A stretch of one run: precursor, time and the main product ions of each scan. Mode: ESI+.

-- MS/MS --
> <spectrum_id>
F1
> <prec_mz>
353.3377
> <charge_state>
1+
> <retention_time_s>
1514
m/e  Intensity
95.116  21
97.117  13
109.105  42
111.131  17
123.141  38
125.139  15
127.121  8
137.130  27
139.184  6
149.190  9
151.176  58
153.195  5
165.145  28
177.191  9
179.216  14
191.163  30
193.180  40
211.226  6
221.253  5
225.267  5
239.290  4
291.361  5
293.228  13
307.377  5
309.346  17
317.374  51
335.353  100
336.244  7

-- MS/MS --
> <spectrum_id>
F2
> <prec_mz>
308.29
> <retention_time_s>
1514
m/e  Intensity
81.115  5
97.125  20
121.084  4
122.937  7
138.148  5
147.144  5
149.140  5
152.172  10
164.184  10
165.163  5
166.168  15
180.217  8
182.223  11
189.244  6
196.212  6
203.089  4
206.175  21
207.190  6
220.259  28
224.154  5
234.210  18
247.275  6
248.259  4
252.264  12
276.146  11
290.259  100
291.247  65
291.900  4

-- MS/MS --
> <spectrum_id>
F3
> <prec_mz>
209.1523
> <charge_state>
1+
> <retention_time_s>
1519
m/e  Intensity
81.103  7
109.135  4
111.143  4
125.169  5
131.126  4
133.098  4
149.103  33
151.134  3
163.213  16
166.174  4
167.095  17
173.134  58
191.135  100
192.220  8

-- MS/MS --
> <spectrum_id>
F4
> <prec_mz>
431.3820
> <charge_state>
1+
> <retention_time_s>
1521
m/e  Intensity
109.081  5
123.115  4
131.110  4
149.163  5
163.133  12
173.113  25
175.139  4
181.170  5
191.124  9
193.160  5
198.193  9
208.097  4
209.165  13
226.225  8
227.143  7
228.155  34
244.148  100
245.276  4
272.189  4
311.332  28
312.289  38
343.158  3
375.197  19
385.365  5
386.228  5
403.425  5
413.332  31
414.427  7

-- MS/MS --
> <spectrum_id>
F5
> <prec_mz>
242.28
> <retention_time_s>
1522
m/e  Intensity
56.926  41
71.097  84
127.022  4
129.111  8
130.142  6
133.077  3
165.038  5
184.196  7
187.115  10
189.199  17
197.207  4
199.164  8
200.251  5
207.226  48
213.188  5
224.208  100
225.170  84

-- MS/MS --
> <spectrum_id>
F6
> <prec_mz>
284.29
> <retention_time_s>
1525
m/e  Intensity
116.159  3
171.141  3
185.215  4
186.188  17
214.249  3
228.254  3
248.261  43
249.242  51
266.289  83
267.248  100

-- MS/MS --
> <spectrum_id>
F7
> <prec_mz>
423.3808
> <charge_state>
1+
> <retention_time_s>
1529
m/e  Intensity
95.085  18
97.100  17
109.101  47
111.080  10
111.116  16
121.101  9
123.116  36
125.132  6
127.111  5
135.116  6
137.095  7
137.132  22
139.111  11
149.059  5
149.132  11
151.147  35
153.127  5
163.111  5
163.147  15
165.163  9
177.163  9
191.179  13
193.194  5
205.194  7
233.226  7
339.231  5
387.361  23
405.371  100

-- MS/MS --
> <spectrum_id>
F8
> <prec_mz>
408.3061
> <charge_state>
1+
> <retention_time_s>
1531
m/e  Intensity
140.145  3
152.101  3
191.177  5
220.262  14
221.196  59
222.264  18
248.204  5
249.259  24
250.234  70
266.193  56
294.240  7
295.154  4
334.355  8
348.405  6
350.370  13
351.402  4
352.296  9
353.319  4
361.360  5
362.349  60
363.263  27
364.365  4
366.408  5
373.339  3
389.425  19
390.394  100
391.315  37
406.348  24

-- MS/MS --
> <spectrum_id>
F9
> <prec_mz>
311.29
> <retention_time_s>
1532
m/e  Intensity
69.086  3
95.109  9
109.127  12
111.151  10
123.116  16
125.166  7
127.103  6
135.154  5
137.158  9
139.154  4
143.111  5
149.161  16
151.155  13
153.130  4
163.201  4
177.180  5
191.188  24
213.241  3
219.174  3
235.264  6
255.232  8
265.218  5
275.294  52
279.334  4
293.271  100
293.975  5

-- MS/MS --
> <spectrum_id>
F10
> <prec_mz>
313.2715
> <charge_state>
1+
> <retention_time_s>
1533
m/e  Intensity
95.085  9
97.100  3
103.075  1
109.101  6
111.116  1
117.090  1
123.116  4
125.132  1
137.132  2
151.148  1
165.163  1
221.225  1
239.236  4
257.247  12
313.272  100

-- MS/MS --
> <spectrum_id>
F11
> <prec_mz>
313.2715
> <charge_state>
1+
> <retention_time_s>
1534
m/e  Intensity
67.021  3
81.088  25
83.095  26
85.101  11
95.082  31
97.105  17
109.080  26
111.084  9
123.075  21
125.103  9
137.100  16
139.146  4
151.106  7
221.215  11
239.179  72
257.235  100
267.319  4
268.227  10
277.253  3
281.239  5
285.348  12
295.257  28

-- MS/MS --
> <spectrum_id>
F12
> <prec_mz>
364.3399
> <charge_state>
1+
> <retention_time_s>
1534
m/e  Intensity
97.101  38
133.085  32
134.100  25
149.023  90
150.026  66
151.095  100
188.136  27
251.127  34
251.197  37
252.126  66
253.096  32
274.756  34
317.974  30
323.711  37
346.309  59
356.161  28

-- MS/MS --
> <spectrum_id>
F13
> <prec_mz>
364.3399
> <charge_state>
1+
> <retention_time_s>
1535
m/e  Intensity
247.092  4
248.098  5
252.194  5
346.417  13
347.357  100

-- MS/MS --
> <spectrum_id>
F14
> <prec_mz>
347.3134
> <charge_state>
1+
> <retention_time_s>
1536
m/e  Intensity
89.058  19
133.053  20
151.066  100
285.258  24
291.083  5
329.297  9

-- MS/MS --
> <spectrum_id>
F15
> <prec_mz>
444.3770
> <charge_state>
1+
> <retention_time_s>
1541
m/e  Intensity
123.086  5
188.227  9
223.073  37
224.157  18
257.318  8
276.216  7
300.331  43
307.301  7
318.251  10
328.341  6
332.154  7
339.333  6
345.344  40
347.351  6
367.452  5
370.139  6
371.242  13
381.410  15
386.408  21
387.303  7
388.271  41
389.266  34
398.169  6
399.458  14
415.446  9
426.402  100
427.361  99
435.823  26

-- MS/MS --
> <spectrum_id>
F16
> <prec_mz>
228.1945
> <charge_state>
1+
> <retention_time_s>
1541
m/e  Intensity
93.069  5
95.085  52
97.064  5
97.100  19
107.085  5
109.100  50
111.080  8
111.116  5
119.085  14
121.100  6
123.080  4
123.116  6
129.090  4
133.100  18
135.116  7
137.095  11
141.090  4
147.116  9
149.132  8
151.111  6
151.147  15
155.106  4
165.163  4
175.147  100
193.158  57
210.184  58
211.168  26
228.194  54

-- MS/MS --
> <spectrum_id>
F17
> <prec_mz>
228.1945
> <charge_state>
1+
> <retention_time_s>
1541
m/e  Intensity
175.175  39
193.187  83
210.221  16
211.185  100

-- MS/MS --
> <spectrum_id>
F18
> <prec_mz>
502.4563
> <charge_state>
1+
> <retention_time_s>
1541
m/e  Intensity
140.118  8
251.172  4
363.347  46
389.407  8
390.369  100
502.457  93

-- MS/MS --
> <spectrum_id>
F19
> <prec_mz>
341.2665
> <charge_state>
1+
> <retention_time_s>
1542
m/e  Intensity
99.046  5
117.070  32
125.120  4
167.191  8
173.149  3
179.228  6
211.144  7
213.175  8
215.162  7
217.099  4
219.172  5
223.270  4
229.134  51
239.278  4
249.039  3
257.321  10
267.305  18
271.235  5
281.230  49
285.280  29
293.161  5
296.351  8
298.365  7
299.255  100
305.352  12
323.334  99
324.365  16
325.212  3

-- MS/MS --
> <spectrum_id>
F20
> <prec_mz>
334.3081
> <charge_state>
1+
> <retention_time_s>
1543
m/e  Intensity
95.085  25
109.101  21
110.096  7
123.116  15
124.112  12
127.111  11
137.132  7
138.127  9
141.127  12
149.132  6
152.143  5
155.142  13
163.147  5
166.158  32
169.158  8
180.174  46
190.158  6
194.153  6
194.190  13
204.174  7
208.169  8
218.190  5
222.184  6
236.200  6
306.314  26
316.298  12
317.282  15
334.309  100

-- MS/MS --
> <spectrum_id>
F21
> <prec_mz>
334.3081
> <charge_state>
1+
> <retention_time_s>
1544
m/e  Intensity
81.105  4
95.092  3
123.164  5
127.106  7
137.145  3
141.186  11
154.159  4
168.142  5
180.161  21
192.223  3
194.150  33
204.191  5
206.264  4
208.150  34
218.165  5
222.192  5
226.194  3
232.215  4
236.248  6
246.272  6
260.214  4
299.252  4
306.307  7
316.296  100
317.286  18

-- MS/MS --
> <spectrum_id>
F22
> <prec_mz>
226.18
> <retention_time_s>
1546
m/e  Intensity
163.191  3
173.170  39
191.175  35
208.217  100
209.155  51

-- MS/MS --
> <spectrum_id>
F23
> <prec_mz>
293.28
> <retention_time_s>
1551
m/e  Intensity
85.105  6
97.086  9
99.115  3
109.091  10
111.103  5
121.097  4
123.152  16
125.109  8
135.155  3
137.181  11
139.170  3
149.129  8
151.143  12
153.148  4
165.153  8
167.165  34
181.125  3
191.182  37
205.228  6
209.264  5
219.271  4
233.268  4
235.166  11
237.063  5
275.270  100
276.232  4
293.281  29

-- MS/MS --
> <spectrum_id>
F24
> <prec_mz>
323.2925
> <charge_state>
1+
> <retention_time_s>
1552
m/e  Intensity
95.085  44
97.101  26
109.064  16
109.101  71
111.116  21
113.059  87
121.101  13
123.080  34
123.116  71
127.075  27
137.096  37
137.132  61
141.090  25
151.111  22
151.148  54
155.106  35
165.127  21
165.163  28
169.121  17
179.142  23
179.179  18
183.137  22
193.158  16
197.153  18
207.174  13
277.288  27
305.282  41
323.292  100

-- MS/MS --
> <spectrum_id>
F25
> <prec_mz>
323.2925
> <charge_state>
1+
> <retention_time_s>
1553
m/e  Intensity
95.077  4
109.084  6
111.089  4
123.068  9
127.082  3
137.083  10
141.058  5
151.111  10
155.119  7
165.151  10
169.112  11
179.140  9
183.122  13
193.188  10
197.127  16
207.149  8
211.132  16
221.162  8
225.172  17
235.202  3
239.171  23
249.261  15
253.193  14
267.244  14
277.265  37
287.264  12
305.276  100

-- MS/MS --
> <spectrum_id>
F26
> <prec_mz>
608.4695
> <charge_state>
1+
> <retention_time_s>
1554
m/e  Intensity
309.277  26
590.749  11
591.446  100

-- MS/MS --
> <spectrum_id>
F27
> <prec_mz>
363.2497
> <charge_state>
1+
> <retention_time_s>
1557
m/e  Intensity
81.106  5
135.150  4
139.094  5
149.065  31
151.116  7
167.175  5
169.053  4
193.167  6
195.158  8
207.237  5
209.222  7
221.276  5
223.231  10
237.244  10
247.114  94
249.227  5
251.156  63
265.180  16
275.317  6
279.314  7
291.342  5
293.286  10
305.376  18
307.205  27
321.333  5
327.381  10
345.320  100
346.242  7

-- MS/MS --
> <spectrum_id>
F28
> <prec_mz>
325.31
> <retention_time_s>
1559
m/e  Intensity
95.087  5
97.108  5
109.106  9
111.091  7
123.103  14
125.061  5
135.104  5
137.102  11
149.118  8
151.138  6
163.149  6
165.157  6
167.207  3
177.164  5
179.191  6
181.038  6
191.192  8
193.190  3
205.219  7
241.170  3
249.227  5
269.142  4
279.215  4
280.124  5
283.244  10
289.251  30
307.257  100
308.322  5

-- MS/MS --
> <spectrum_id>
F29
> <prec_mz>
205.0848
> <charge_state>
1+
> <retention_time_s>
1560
m/e  Intensity
121.137  7
149.014  100
161.180  5

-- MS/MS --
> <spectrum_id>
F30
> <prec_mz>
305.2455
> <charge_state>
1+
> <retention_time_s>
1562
m/e  Intensity
95.085  5
97.100  5
107.049  6
109.101  13
111.116  6
123.116  5
133.064  6
135.080  57
137.059  3
147.080  13
149.059  4
149.095  19
151.075  59
161.096  14
163.111  4
165.090  53
175.111  72
177.127  6
179.106  6
189.127  7
203.142  11
217.158  5
221.153  4
231.173  4
263.045  7
287.235  4
287.271  3
305.246  100

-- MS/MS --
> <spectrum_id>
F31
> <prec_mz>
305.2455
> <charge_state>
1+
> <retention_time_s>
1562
m/e  Intensity
83.108  16
85.105  6
95.106  4
109.088  7
123.080  4
135.057  40
137.098  3
139.107  6
149.172  27
151.080  24
161.134  5
163.109  12
165.083  36
175.110  100
177.149  21
179.198  5
189.152  5
191.195  4
203.116  12
217.139  9
221.084  5
231.178  11
249.201  3
287.237  82

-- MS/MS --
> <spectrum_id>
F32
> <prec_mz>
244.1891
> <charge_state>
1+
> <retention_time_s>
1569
m/e  Intensity
93.069  4
95.085  11
97.064  6
97.100  28
107.085  12
109.101  5
111.080  8
111.116  8
114.091  3
121.101  19
123.116  5
125.095  6
135.116  5
139.111  4
163.147  100
181.158  81
198.184  11
209.153  4
227.163  21
244.190  4

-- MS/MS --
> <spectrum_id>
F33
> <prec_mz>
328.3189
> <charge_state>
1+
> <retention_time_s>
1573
m/e  Intensity
95.085  10
97.101  6
109.101  7
111.116  4
123.116  5
137.132  3
267.267  8
310.309  36
311.293  86
328.320  100

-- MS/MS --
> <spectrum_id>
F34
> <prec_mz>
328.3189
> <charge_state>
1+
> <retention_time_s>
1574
m/e  Intensity
310.342  37
311.326  100

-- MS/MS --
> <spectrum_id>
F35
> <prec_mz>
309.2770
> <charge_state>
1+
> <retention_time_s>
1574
m/e  Intensity
95.085  12
97.100  7
109.100  14
111.116  6
113.059  5
121.101  3
123.116  13
137.095  3
137.132  14
141.090  5
151.111  3
151.147  7
155.106  3
165.127  4
165.163  7
179.142  4
179.179  6
183.137  12
189.163  3
193.158  4
193.194  3
197.152  2
207.174  6
221.188  3
263.271  3
273.256  3
291.267  14
309.277  100

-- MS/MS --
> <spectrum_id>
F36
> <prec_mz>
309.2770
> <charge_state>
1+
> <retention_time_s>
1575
m/e  Intensity
83.120  4
95.131  4
109.111  7
111.139  4
123.135  8
137.139  7
151.135  7
155.105  3
165.186  17
179.192  9
183.189  9
193.169  7
197.192  6
207.160  10
211.171  7
225.175  11
239.193  6
253.205  5
263.282  16
273.297  15
291.263  100

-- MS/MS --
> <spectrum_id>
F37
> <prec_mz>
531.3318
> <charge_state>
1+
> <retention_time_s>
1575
m/e  Intensity
109.101  4
123.116  4
140.106  21
265.176  12
309.162  6
377.300  13
404.275  12
419.192  6
419.298  100
441.252  3
473.395  8
475.259  33

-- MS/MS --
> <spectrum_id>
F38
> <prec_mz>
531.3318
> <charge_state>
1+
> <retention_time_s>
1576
m/e  Intensity
265.228  3
404.314  3
419.300  100
457.519  4
468.306  4
471.362  8
473.317  12
475.350  48
495.460  5
496.333  4
513.535  51
514.596  9
522.442  7

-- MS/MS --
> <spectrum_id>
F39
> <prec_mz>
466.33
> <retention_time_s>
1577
m/e  Intensity
133.085  6
155.010  5
239.148  5
294.314  100
312.325  52
392.290  15
448.316  36
466.327  49

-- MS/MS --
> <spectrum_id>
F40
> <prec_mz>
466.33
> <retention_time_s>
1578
m/e  Intensity
294.330  4
312.337  28
423.206  3
448.370  100
449.370  43

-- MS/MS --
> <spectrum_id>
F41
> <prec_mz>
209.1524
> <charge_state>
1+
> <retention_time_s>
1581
m/e  Intensity
125.084  4
133.143  3
147.186  5
149.067  30
153.139  5
163.151  15
166.133  5
167.035  17
173.158  57
181.212  6
182.224  3
191.104  100
192.108  9

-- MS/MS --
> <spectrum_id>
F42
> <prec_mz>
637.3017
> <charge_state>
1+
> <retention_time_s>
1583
m/e  Intensity
310.312  3
525.361  3
581.282  100
629.013  15

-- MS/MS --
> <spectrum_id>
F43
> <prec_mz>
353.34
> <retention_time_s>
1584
m/e  Intensity
95.085  44
97.100  57
109.101  100
111.116  65
121.101  14
123.116  92
125.132  24
127.111  28
135.116  19
137.132  46
149.132  42
151.147  76
165.163  38
177.163  19
191.179  53
193.194  23
205.194  14
207.210  14
211.205  15
225.220  15
233.226  17
267.267  17
293.283  19
307.298  14
309.314  14
317.319  21
335.299  35
335.328  51

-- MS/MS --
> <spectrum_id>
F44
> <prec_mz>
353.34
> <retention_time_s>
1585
m/e  Intensity
95.060  7
97.097  6
109.123  12
111.110  9
123.128  13
125.126  5
127.137  5
137.170  8
149.188  4
151.128  18
165.104  11
179.223  5
191.190  12
207.195  7
211.232  3
219.203  5
221.243  4
225.173  4
239.261  4
251.289  4
279.221  5
293.271  7
297.271  4
307.354  6
309.308  8
317.345  28
335.351  100
336.312  8

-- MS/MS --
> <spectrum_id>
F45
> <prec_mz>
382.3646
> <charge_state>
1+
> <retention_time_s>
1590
m/e  Intensity
326.317  5
336.328  8
340.350  11
354.355  100
355.292  3
364.330  26
365.314  8

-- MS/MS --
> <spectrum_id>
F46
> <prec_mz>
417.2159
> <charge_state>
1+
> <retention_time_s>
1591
m/e  Intensity
305.176  4
319.157  5
359.381  3
361.160  100
363.189  9
375.196  7
399.303  18
400.308  4

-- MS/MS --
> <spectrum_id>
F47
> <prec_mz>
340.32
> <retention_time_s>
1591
m/e  Intensity
91.112  5
94.977  5
95.085  17
97.101  19
102.054  9
102.090  7
105.867  5
109.101  17
111.117  10
130.990  10
151.147  5
157.834  6
270.278  16
276.340  6
280.261  10
281.283  48
295.297  9
298.309  100
303.016  6
309.275  9
312.324  10
322.309  58

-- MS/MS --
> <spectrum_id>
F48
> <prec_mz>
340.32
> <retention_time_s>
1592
m/e  Intensity
266.331  4
270.339  6
284.300  7
298.305  30
305.379  4
322.339  100
323.298  17

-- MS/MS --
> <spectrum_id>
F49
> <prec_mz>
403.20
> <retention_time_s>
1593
m/e  Intensity
149.139  4
217.140  17
263.302  4
277.205  4
281.299  6
291.164  9
329.175  10
345.304  3
347.164  100
348.279  4
357.355  7
361.385  4
367.260  5
384.405  11
385.368  85
386.311  6

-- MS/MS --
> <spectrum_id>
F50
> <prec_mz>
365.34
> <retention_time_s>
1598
m/e  Intensity
95.085  42
97.100  19
99.080  12
107.085  8
109.100  72
111.080  9
111.116  23
121.101  15
123.116  100
125.132  9
135.116  14
137.095  8
137.132  34
139.111  9
149.132  13
151.147  29
163.147  12
165.163  21
177.163  8
179.179  7
191.178  13
193.194  8
205.194  8
245.101  11
307.298  37
320.293  11
323.329  34
347.329  24

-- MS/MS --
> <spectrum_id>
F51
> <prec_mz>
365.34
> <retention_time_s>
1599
m/e  Intensity
95.126  5
109.058  10
111.099  4
123.164  13
137.124  5
149.180  4
151.157  9
163.184  3
165.205  9
191.172  5
223.236  3
237.209  3
253.279  4
281.294  4
297.144  10
307.285  26
309.217  8
319.352  3
323.367  5
329.348  16
347.312  100
348.297  4

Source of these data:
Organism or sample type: Homo sapiens
Instrument: LTQ Orbitrap Velos
Run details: material: primary human microvascular endothelial cells; method: lipidomics, positive mode, HSS T3 column, LTQ Orbitrap Velos; extract: MPLEx chloroform phase (lipids); time: 0 h; treatment: mock infection
Title: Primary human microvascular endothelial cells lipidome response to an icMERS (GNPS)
